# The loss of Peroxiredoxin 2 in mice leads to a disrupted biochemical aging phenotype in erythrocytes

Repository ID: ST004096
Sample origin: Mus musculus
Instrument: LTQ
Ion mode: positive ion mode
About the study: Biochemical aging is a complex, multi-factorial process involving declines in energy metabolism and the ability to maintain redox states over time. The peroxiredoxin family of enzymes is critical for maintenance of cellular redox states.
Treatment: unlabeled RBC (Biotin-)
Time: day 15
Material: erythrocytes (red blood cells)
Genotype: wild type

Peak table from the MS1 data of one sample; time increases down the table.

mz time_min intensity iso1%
636.8 5.79 1.5e4 -
145.2 5.79 1.5e4 -
840.7 5.80 8.0e4 -
868.5 5.80 6.8e4 -
467.3 5.80 6.3e4 46
871.6 5.80 5.1e4 -
468.1 5.80 3.3e4 -
386.3 5.80 2.8e4 -
222.3 5.80 2.2e4 -
466.4 5.80 2.0e4 -
162.1 5.80 1.9e4 -
585.0 5.80 1.6e4 -
437.3 5.80 1.5e4 -
678.2 5.80 1.5e4 -
193.2 5.80 1.5e4 -
871.0 5.81 4.1e4 -
801.2 5.81 2.3e4 -
606.3 5.81 2.1e4 -
849.7 5.81 1.8e4 -
635.5 5.81 1.8e4 -
585.5 5.81 1.6e4 -
953.2 5.81 1.4e4 -
745.7 5.81 1.3e4 -
892.6 5.81 1.2e4 -
515.5 5.81 1.2e4 -
116.2 5.81 1.1e4 -
521.5 5.81 9.8e3 -
762.5 5.81 7.1e4 60
842.7 5.81 6.1e4 39
869.3 5.81 6.1e4 -
820.6 5.81 5.1e4 -
428.0 5.81 4.8e4 -
803.3 5.81 4.1e4 -
447.4 5.81 3.2e4 48
873.8 5.81 3.0e4 -
860.1 5.81 2.9e4 -
859.0 5.81 2.5e4 -
852.5 5.81 2.3e4 -
774.6 5.81 2.0e4 58
322.4 5.81 1.9e4 -
294.3 5.81 1.8e4 -
700.7 5.81 1.4e4 -
665.4 5.81 1.4e4 -
735.9 5.81 1.2e4 -
633.2 5.81 1.2e4 -
534.3 5.81 1.1e4 -
492.5 5.81 1.0e4 -
160.3 5.82 2.5e4 -
890.5 5.82 1.9e4 -
524.1 5.82 1.3e4 -
205.1 5.83 5.0e4 -
168.2 5.83 3.8e4 -
829.9 5.83 3.3e4 -
172.3 5.83 3.2e4 -
883.8 5.83 2.2e4 -
502.4 5.83 2.1e4 -
872.5 5.83 2.0e4 -
458.4 5.83 1.5e4 -
517.4 5.83 1.1e4 -
196.0 5.84 3.8e4 -
208.2 5.84 3.7e4 -
179.3 5.84 1.6e4 -
612.1 5.84 1.3e4 -
930.2 5.84 1.2e4 -
201.0 5.84 6.3e4 -
202.1 5.84 4.3e4 -
538.2 5.84 3.2e4 39
642.4 5.84 2.1e4 -
881.1 5.84 2.0e4 -
665.0 5.84 1.8e4 -
689.8 5.84 1.7e4 -
346.3 5.84 1.7e4 -
519.3 5.84 1.7e4 -
258.2 5.84 1.7e4 -
235.2 5.84 1.6e4 -
296.4 5.84 1.5e4 -
318.2 5.84 1.5e4 -
262.1 5.84 1.1e4 -
433.3 5.85 7.5e4 -
449.6 5.85 6.6e4 -
836.3 5.85 6.0e4 85
329.3 5.85 5.8e4 -
477.9 5.85 5.5e4 -
204.2 5.85 5.2e4 -
897.7 5.85 4.8e4 -
373.3 5.85 4.8e4 -
279.2 5.85 4.1e4 -
432.3 5.85 3.9e4 -
598.4 5.85 3.7e4 -
876.7 5.85 3.4e4 -
605.7 5.85 3.2e4 -
389.4 5.85 3.2e4 -
400.4 5.85 3.1e4 -
429.2 5.85 2.9e4 -
184.2 5.85 2.8e4 -
743.3 5.85 2.8e4 -
820.4 5.85 2.5e4 -
212.2 5.85 2.4e4 -
240.2 5.85 2.4e4 -
215.2 5.85 2.4e4 -
874.6 5.85 2.2e4 62
462.4 5.85 2.2e4 -
123.1 5.85 2.2e4 -
723.0 5.85 2.1e4 -
348.3 5.85 2.0e4 -
721.7 5.85 1.9e4 -
716.2 5.85 1.9e4 -
274.2 5.85 1.9e4 -
686.6 5.85 1.9e4 -
298.3 5.85 1.9e4 -
176.2 5.85 1.7e4 -
600.3 5.85 1.7e4 -
276.2 5.85 1.7e4 -
333.3 5.85 1.6e4 -
261.3 5.85 1.5e4 -
480.2 5.85 1.5e4 -
319.3 5.85 1.4e4 -
730.0 5.85 1.4e4 -
888.1 5.85 1.4e4 -
885.5 5.85 1.4e4 -
192.1 5.85 1.4e4 -
233.1 5.85 1.4e4 -
928.3 5.85 1.3e4 -
158.2 5.85 1.3e4 -
347.3 5.85 1.2e4 -
549.3 5.85 1.2e4 -
754.5 5.86 8.4e4 45
410.3 5.86 7.0e4 -
834.7 5.86 6.8e4 73
206.2 5.86 5.4e4 -
129.1 5.86 5.1e4 -
435.4 5.86 4.5e4 -
604.6 5.86 4.3e4 -
217.2 5.86 3.8e4 -
434.3 5.86 3.6e4 -
882.5 5.86 3.5e4 -
171.2 5.86 3.5e4 -
897.4 5.86 3.3e4 -
374.2 5.86 3.3e4 -
379.4 5.86 3.3e4 -
382.3 5.86 3.0e4 -
900.0 5.86 2.8e4 -
299.2 5.86 2.6e4 -
188.1 5.86 2.6e4 -
259.2 5.86 2.5e4 -
679.6 5.86 2.5e4 -
876.3 5.86 2.5e4 -
365.4 5.86 2.4e4 -
902.6 5.86 2.4e4 45
358.2 5.86 2.2e4 -
143.1 5.86 1.8e4 -
852.1 5.86 1.8e4 -
100.2 5.86 1.8e4 -
610.0 5.86 1.7e4 -
932.4 5.86 1.7e4 -
216.1 5.86 1.6e4 -
267.3 5.86 1.5e4 -
253.3 5.86 1.4e4 -
341.3 5.86 1.3e4 -
725.1 5.86 1.3e4 -
247.2 5.86 1.3e4 -
286.3 5.86 1.2e4 -
681.9 5.86 1.2e4 -
512.4 5.86 1.2e4 -
248.2 5.86 1.2e4 -
751.5 5.86 1.1e4 -
236.2 5.86 1.0e4 -
284.4 5.86 7.8e4 -
807.8 5.86 7.0e4 -
663.1 5.86 6.1e4 64
149.0 5.86 5.4e4 -
623.7 5.86 5.3e4 -
425.5 5.86 4.5e4 -
234.1 5.86 4.5e4 -
898.3 5.86 4.1e4 66
606.5 5.86 3.9e4 25
900.4 5.86 3.9e4 -
844.6 5.86 3.9e4 -
854.6 5.86 3.4e4 58
672.5 5.86 3.0e4 -
285.3 5.86 2.7e4 -
866.3 5.86 2.6e4 -
819.6 5.86 2.6e4 -
720.5 5.86 2.5e4 -
437.2 5.86 2.5e4 -
239.2 5.86 2.4e4 -
603.7 5.86 2.4e4 -
127.2 5.86 1.9e4 -
303.4 5.86 1.8e4 -
243.2 5.86 1.8e4 -
559.7 5.86 1.7e4 -
191.2 5.86 1.7e4 -
857.5 5.86 1.6e4 -
577.5 5.86 1.5e4 -
137.1 5.86 1.4e4 -
611.2 5.86 1.3e4 -
520.1 5.86 1.3e4 -
666.4 5.86 1.2e4 -
249.2 5.86 1.2e4 -
460.4 5.86 1.1e4 -
